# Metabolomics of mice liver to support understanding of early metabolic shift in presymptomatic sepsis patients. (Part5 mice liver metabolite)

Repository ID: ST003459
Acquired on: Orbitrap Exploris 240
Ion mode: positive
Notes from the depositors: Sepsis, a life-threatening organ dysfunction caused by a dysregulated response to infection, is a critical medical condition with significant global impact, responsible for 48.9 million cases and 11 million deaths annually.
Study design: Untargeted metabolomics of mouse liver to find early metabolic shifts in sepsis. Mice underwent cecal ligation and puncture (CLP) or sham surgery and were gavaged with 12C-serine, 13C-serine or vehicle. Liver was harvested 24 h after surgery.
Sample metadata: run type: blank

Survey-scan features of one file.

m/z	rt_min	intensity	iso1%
128.071	7.35	1.3e5	-
205.988	7.35	1.2e5	-
228.150	7.36	2.3e5	-
240.157	7.37	3.2e5	-
87.044	7.37	2.3e5	-
341.244	7.38	4.3e5	-
85.065	7.39	3.6e5	-
227.022	7.39	3.2e5	-
81.070	7.39	2.1e5	-
133.086	7.39	1.9e5	-
187.133	7.41	2.3e5	-
199.180	7.42	2.8e5	-
88.021	7.44	2.6e5	-
828.788	7.44	1.7e5	-
155.143	7.48	4.4e5	-
215.164	7.48	1.9e5	-
194.116	7.48	1.6e5	-
167.107	7.49	4.1e5	-
771.461	7.51	2.5e5	-
293.196	7.53	4.2e5	-
304.175	7.53	2.0e5	-
100.076	7.54	2.0e5	-
83.085	7.57	4.6e5	-
640.391	7.57	4.5e5	-
315.134	7.57	3.8e5	-
684.417	7.58	4.3e5	-
179.143	7.58	2.8e5	-
215.164	7.59	2.0e5	-
417.265	7.60	4.7e5	-
772.472	7.60	2.9e5	-
238.178	7.61	4.2e5	-
217.143	7.61	2.9e5	-
213.149	7.61	2.8e5	-
225.110	7.61	2.8e5	-
271.190	7.65	2.2e5	-
187.133	7.66	3.7e5	-
209.115	7.66	2.6e5	-
311.183	7.66	2.5e5	-
229.143	7.66	1.9e5	-
196.170	7.66	1.4e5	-
201.148	7.67	2.8e5	-
173.117	7.67	2.2e5	-
194.116	7.67	1.7e5	-
384.296	7.67	1.6e5	-
536.406	7.68	3.0e5	-
392.228	7.68	1.7e5	-
239.128	7.69	2.6e5	-
436.254	7.69	2.0e5	-
153.127	7.69	1.8e5	-
237.148	7.69	1.4e5	-
267.195	7.71	4.7e5	-
200.165	7.71	4.5e5	-
372.244	7.71	1.5e5	-
256.191	7.72	2.7e5	-
192.138	7.73	4.0e5	-
199.180	7.75	4.8e5	-
163.039	7.75	4.5e5	-
246.222	7.75	4.3e5	-
203.086	7.75	3.9e5	-
115.075	7.75	2.5e5	-
135.117	7.75	2.4e5	-
139.112	7.75	2.4e5	-
137.096	7.75	2.2e5	-
117.091	7.75	1.8e5	-
97.101	7.76	3.8e5	-
151.148	7.76	3.5e5	-
210.185	7.76	3.1e5	-
133.101	7.76	3.1e5	-
107.085	7.76	2.0e5	-
450.825	7.76	1.9e5	-
121.101	7.76	1.9e5	-
111.080	7.76	1.5e5	-
658.287	7.77	3.4e5	-
97.065	7.77	2.0e5	-
141.091	7.77	1.9e5	-
129.091	7.77	1.9e5	-
255.158	7.78	4.4e5	-
123.080	7.78	2.6e5	-
195.138	7.79	3.4e5	-
217.143	7.80	2.9e5	-
255.195	7.80	2.0e5	-
191.164	7.81	4.5e5	-
382.837	7.81	2.6e5	-
271.190	7.81	1.6e5	-
215.164	7.83	3.9e5	-
241.141	7.83	3.5e5	-
183.138	7.83	3.0e5	-
226.951	7.83	2.4e5	-
99.044	7.83	1.6e5	-
200.164	7.83	1.5e5	-
130.086	7.83	1.4e5	-
99.080	7.83	1.3e5	-
137.132	7.84	3.1e5	-
100.076	7.84	2.9e5	-
201.148	7.84	2.6e5	-
186.149	7.84	1.7e5	-
442.338	7.84	1.5e5	-
237.146	7.86	4.5e5	-
102.091	7.86	3.7e5	-
185.154	7.86	2.1e5	-
